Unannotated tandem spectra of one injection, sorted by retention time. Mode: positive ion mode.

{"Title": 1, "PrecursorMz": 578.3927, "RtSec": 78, "peaks": {"184.0737": 30,"520.3411": 100,"578.3912": 18}}

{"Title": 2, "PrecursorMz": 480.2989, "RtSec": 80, "peaks": {"337.2725": 24,"338.2758": 19,"339.2793": 97,"462.2899": 5,"480.2956": 100}}

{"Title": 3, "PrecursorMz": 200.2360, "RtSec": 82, "peaks": {"54.9911": 6,"71.0876": 4,"98.9763": 76,"140.0018": 19,"158.9952": 6,"159.0327": 8,"200.2361": 100}}

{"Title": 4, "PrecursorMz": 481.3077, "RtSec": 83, "peaks": {"306.2788": 4,"320.2978": 4,"337.2716": 6,"338.2778": 57,"339.2840": 23,"339.2992": 4,"340.2806": 73,"340.3124": 3,"463.2747": 6,"481.3045": 100}}

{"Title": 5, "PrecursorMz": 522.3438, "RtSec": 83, "peaks": {"104.1067": 1,"125.0004": 1,"184.0724": 25,"185.0765": 12,"186.0779": 7,"309.3297": 2,"461.2071": 4,"504.3404": 6,"522.3472": 100}}

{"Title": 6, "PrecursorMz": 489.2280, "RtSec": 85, "peaks": {"105.0702": 26,"341.1783": 6,"391.3391": 15,"392.3461": 100,"403.1587": 6,"409.3744": 39,"409.4027": 9,"429.1888": 9,"472.2679": 15,"472.3130": 8}}

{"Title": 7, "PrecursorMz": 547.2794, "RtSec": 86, "peaks": {"133.0861": 8,"248.2097": 5,"291.2326": 8,"292.2359": 9,"336.2638": 5,"403.2320": 6,"404.2341": 13,"530.3752": 100,"547.2802": 26}}

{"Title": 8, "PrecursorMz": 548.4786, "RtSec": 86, "peaks": {"133.0862": 1,"214.1415": 1,"291.2328": 1,"292.2349": 1,"293.2394": 1,"335.3417": 8,"404.2351": 1,"405.2352": 2,"531.3813": 12,"548.4787": 100}}

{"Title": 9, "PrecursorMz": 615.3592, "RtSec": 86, "peaks": {"231.1109": 5,"248.1385": 6,"267.1677": 4,"276.1333": 3,"393.1610": 7,"394.1405": 3,"495.3701": 5,"580.4045": 2,"597.3510": 14,"615.3555": 100}}

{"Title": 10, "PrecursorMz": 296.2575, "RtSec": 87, "peaks": {"149.0233": 100,"205.0851": 19,"279.1597": 24,"296.2552": 5}}

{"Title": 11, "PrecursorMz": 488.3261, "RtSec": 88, "peaks": {"133.0860": 6,"195.1243": 11,"391.3433": 100,"408.3675": 43,"453.3733": 7,"471.3175": 9,"488.3235": 39}}

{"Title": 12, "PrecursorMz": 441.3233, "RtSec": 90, "peaks": {"59.0604": 7,"133.0941": 4,"165.0887": 5,"177.1120": 3,"227.1300": 3,"291.2392": 10,"321.1833": 10,"383.2999": 19,"432.8120": 32,"441.3279": 100}}

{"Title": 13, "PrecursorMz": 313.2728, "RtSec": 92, "peaks": {"91.0546": 83,"121.0320": 4,"149.0231": 100,"205.0829": 33,"239.0673": 5,"243.1413": 9,"253.1929": 15,"295.1801": 5,"295.2637": 5,"313.2749": 39}}

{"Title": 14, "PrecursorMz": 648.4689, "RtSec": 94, "peaks": {"149.0947": 3,"184.0698": 3,"207.1377": 2,"261.2158": 1,"293.1805": 2,"305.2453": 3,"394.2647": 4,"604.3645": 6,"631.4409": 15,"648.4648": 100}}

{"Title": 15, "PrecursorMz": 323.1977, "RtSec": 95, "peaks": {"107.0838": 3,"151.0930": 4,"167.1023": 3,"194.0251": 9,"264.1747": 5,"288.2344": 4,"305.2367": 6,"305.2507": 6,"306.2410": 6,"323.1933": 100}}

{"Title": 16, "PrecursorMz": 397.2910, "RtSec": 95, "peaks": {"271.1544": 9,"277.1995": 100,"293.1790": 6,"295.1863": 8,"315.1690": 5,"337.2209": 20,"337.2490": 22,"337.2870": 4,"397.2905": 48}}

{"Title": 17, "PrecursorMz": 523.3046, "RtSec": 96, "peaks": {"184.0732": 100,"185.0759": 28,"505.3484": 10}}

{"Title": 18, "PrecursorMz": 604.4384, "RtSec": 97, "peaks": {"146.9812": 6,"297.1723": 5,"391.3258": 7,"441.3260": 4,"485.2650": 21,"519.3212": 4,"544.3383": 99,"546.3436": 17,"587.4126": 21,"604.4427": 100}}

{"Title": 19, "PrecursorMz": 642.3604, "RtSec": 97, "peaks": {"339.2865": 20,"540.3100": 8,"544.3383": 10,"558.3210": 21,"560.3156": 27,"606.3235": 4,"606.3546": 6,"624.3410": 4,"624.3688": 3,"642.3546": 100}}

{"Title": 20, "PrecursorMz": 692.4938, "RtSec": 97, "peaks": {"184.0696": 4,"293.1829": 4,"518.3128": 5,"544.3177": 3,"544.3469": 3,"632.3987": 22,"633.4507": 3,"675.4566": 9,"675.4809": 4,"692.4931": 100}}

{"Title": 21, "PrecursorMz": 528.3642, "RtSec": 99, "peaks": {"283.2623": 1,"289.2711": 1,"339.2886": 15,"345.2967": 5,"469.2905": 27,"528.3635": 100}}

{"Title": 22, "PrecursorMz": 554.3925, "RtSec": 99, "peaks": {"184.0730": 16,"457.2046": 6,"478.3283": 4,"496.3407": 100,"518.2542": 5,"554.3926": 17}}

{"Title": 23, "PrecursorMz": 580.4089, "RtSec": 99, "peaks": {"184.0733": 40,"504.3441": 4,"522.3556": 100,"580.4100": 18}}

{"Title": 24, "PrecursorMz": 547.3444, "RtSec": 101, "peaks": {"293.1792": 100,"487.2712": 5,"488.2715": 26}}

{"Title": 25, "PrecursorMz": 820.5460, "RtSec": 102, "peaks": {"485.2624": 10,"544.3350": 48,"549.4854": 5,"820.5432": 100}}

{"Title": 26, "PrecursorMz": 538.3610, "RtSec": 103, "peaks": {"59.0624": 6,"307.2152": 2,"339.2892": 37,"480.3088": 33,"497.2928": 2,"536.6424": 2,"538.3620": 100}}

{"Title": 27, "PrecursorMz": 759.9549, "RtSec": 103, "peaks": {"184.0723": 30,"522.3570": 100,"523.3640": 8,"544.3406": 6,"598.2148": 4,"611.2054": 5,"759.9606": 53}}

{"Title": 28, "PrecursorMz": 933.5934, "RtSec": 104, "peaks": {"313.2743": 5,"339.2899": 32,"436.2838": 6,"454.2909": 30,"480.3092": 39,"933.5972": 100}}

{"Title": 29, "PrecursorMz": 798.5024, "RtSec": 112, "peaks": {"457.2028": 52,"518.2567": 77,"737.4448": 7,"798.4977": 100}}

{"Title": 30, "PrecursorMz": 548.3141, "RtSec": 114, "peaks": {"162.9552": 3,"184.0730": 1,"327.2906": 1,"489.2387": 22,"548.3129": 100}}

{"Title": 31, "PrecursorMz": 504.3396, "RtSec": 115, "peaks": {"174.1272": 100,"232.1113": 4,"331.2168": 9,"341.2976": 7,"443.2475": 12,"460.2520": 7,"461.2549": 46,"469.3539": 7}}

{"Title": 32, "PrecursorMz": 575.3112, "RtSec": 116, "peaks": {"59.0630": 8,"149.0232": 8,"150.0265": 3,"205.0856": 8,"206.0860": 3,"279.1585": 17,"280.1634": 19,"296.1853": 1,"297.2430": 4,"575.3159": 100}}

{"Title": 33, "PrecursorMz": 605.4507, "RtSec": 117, "peaks": {"325.2123": 94,"326.2167": 6,"327.2200": 6,"605.4424": 100}}

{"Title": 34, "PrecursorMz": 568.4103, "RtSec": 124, "peaks": {"184.0728": 11,"492.3448": 6,"510.3564": 100,"568.4100": 16}}

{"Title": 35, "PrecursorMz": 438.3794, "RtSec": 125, "peaks": {"89.0610": 9,"133.0850": 15,"151.0985": 3,"177.1086": 4,"239.1508": 75,"420.2796": 4,"421.3563": 51,"438.3828": 100}}

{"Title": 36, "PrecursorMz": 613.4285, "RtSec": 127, "peaks": {"174.1274": 44,"301.1415": 11,"335.1264": 39,"335.2407": 5,"335.2617": 5,"347.2487": 48,"458.0264": 3,"488.0514": 3,"540.3162": 3,"613.4336": 100}}

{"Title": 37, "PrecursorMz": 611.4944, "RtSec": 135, "peaks": {"295.1946": 83,"355.2147": 5,"551.4355": 100}}

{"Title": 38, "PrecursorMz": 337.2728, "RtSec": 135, "peaks": {"59.0627": 100,"201.0486": 5,"279.0928": 16,"279.1056": 5,"295.1949": 13,"296.1973": 78,"319.2006": 6}}

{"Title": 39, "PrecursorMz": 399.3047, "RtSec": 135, "peaks": {"59.0643": 3,"279.2157": 28,"280.2210": 2,"297.2048": 2,"297.2307": 3,"298.2014": 4,"299.1613": 2,"339.2504": 10,"339.2814": 3,"399.3088": 100}}

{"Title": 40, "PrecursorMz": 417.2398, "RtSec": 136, "peaks": {"279.2193": 7,"295.2033": 6,"296.1959": 9,"297.1979": 25,"339.2437": 5,"357.2271": 6,"381.3209": 4,"399.3196": 12,"399.3421": 5,"417.2408": 100}}

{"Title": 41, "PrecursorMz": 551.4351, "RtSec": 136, "peaks": {"295.1948": 90,"551.4350": 100}}

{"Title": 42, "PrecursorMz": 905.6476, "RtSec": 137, "peaks": {"649.4079": 22,"845.6253": 100,"905.6552": 13}}

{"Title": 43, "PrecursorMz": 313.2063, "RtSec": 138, "peaks": {"91.0544": 49,"149.0231": 72,"205.0856": 21,"268.2588": 7,"295.1927": 100}}

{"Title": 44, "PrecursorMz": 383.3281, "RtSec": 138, "peaks": {"81.0718": 1,"104.9922": 1,"149.1323": 2,"157.1069": 1,"247.2419": 1,"301.1421": 18,"301.2083": 8,"323.1949": 1,"365.3040": 1,"383.3310": 100}}

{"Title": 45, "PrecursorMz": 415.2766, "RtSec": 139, "peaks": {"295.1945": 100,"355.2209": 28,"355.2520": 4,"397.3069": 5,"415.2767": 24}}

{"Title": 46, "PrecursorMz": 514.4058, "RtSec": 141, "peaks": {"171.0307": 40,"227.0916": 30,"311.2934": 78,"413.2758": 28,"441.3198": 32,"461.4007": 30,"479.3779": 56,"496.3839": 40,"497.3839": 100,"497.4100": 44}}

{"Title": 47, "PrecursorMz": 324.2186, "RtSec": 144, "peaks": {"149.0207": 24,"149.0259": 6,"198.1397": 4,"205.0798": 17,"253.2613": 58,"279.1624": 65,"305.9017": 27,"306.2381": 41,"307.2374": 18,"324.2207": 100}}

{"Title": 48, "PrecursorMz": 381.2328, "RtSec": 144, "peaks": {"321.2101": 100,"381.2317": 10}}

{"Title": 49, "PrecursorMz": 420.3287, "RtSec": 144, "peaks": {"171.1387": 100,"294.9922": 21,"313.0057": 32,"321.2102": 56,"325.0378": 36,"338.1996": 17,"379.1647": 26,"385.1395": 20,"385.3018": 16,"403.3118": 37}}

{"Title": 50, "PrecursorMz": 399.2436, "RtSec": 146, "peaks": {"59.0632": 21,"175.0156": 31,"299.1597": 16,"321.2093": 100,"358.2302": 11,"363.1705": 12,"381.1864": 15,"381.2352": 34,"381.2828": 21,"381.3308": 12}}

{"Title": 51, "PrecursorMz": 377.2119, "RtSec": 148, "peaks": {"334.1626": 8,"336.1853": 100,"377.2096": 10}}

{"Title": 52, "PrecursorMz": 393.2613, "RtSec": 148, "peaks": {"59.0651": 8,"149.0238": 100,"150.0266": 95,"151.0280": 56,"167.0311": 17,"168.0367": 10,"169.0430": 9,"263.1602": 11,"280.1579": 29,"311.2563": 9}}

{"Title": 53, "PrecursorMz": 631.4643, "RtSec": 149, "peaks": {"327.2272": 35,"546.3560": 3,"631.4658": 100}}

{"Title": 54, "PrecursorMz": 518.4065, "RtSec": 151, "peaks": {"159.0653": 16,"171.1000": 5,"227.1276": 18,"245.1386": 10,"313.2765": 17,"381.3006": 22,"429.3492": 5,"441.3148": 7,"483.3673": 100,"501.3720": 6}}

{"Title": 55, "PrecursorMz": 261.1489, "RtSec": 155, "peaks": {"59.0646": 26,"98.9771": 100,"99.9761": 54,"139.9941": 16,"141.0017": 32,"158.9930": 43,"159.0282": 60,"160.0367": 77,"201.0572": 29}}

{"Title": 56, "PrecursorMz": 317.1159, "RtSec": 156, "peaks": {"88.1067": 1,"106.0866": 1,"256.8904": 1,"256.9705": 8,"257.2632": 3,"317.1133": 100}}

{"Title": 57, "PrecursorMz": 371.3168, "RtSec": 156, "peaks": {"59.0622": 100,"111.0461": 18,"129.0563": 51,"147.0673": 17,"241.1798": 14,"259.1898": 27,"336.2962": 33,"353.3010": 24,"354.3409": 30,"371.3190": 74}}

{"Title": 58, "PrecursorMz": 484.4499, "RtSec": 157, "peaks": {"116.1071": 13,"308.2952": 90,"341.2994": 9,"342.3084": 8,"343.3072": 16,"379.3732": 6,"395.3588": 30,"466.3199": 18,"467.3722": 6,"484.4463": 100}}

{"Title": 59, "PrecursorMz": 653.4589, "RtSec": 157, "peaks": {"307.2167": 51,"387.2791": 64,"480.3362": 100,"560.3811": 5,"560.3986": 6,"638.4239": 8,"653.4619": 67}}

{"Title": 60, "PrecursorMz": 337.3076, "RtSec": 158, "peaks": {"59.0627": 100,"279.0941": 6}}

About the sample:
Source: Aedes albopictus
Sample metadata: material: eggs; treatment: long day photoperiod (16h light:8h dark), non-diapause; method: QTOF positive mode; time: 11 days post-oviposition
Data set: Metabolomics Workbench ST000722 - GNPS - Metabolomics of Diapause in Aedes albopictus
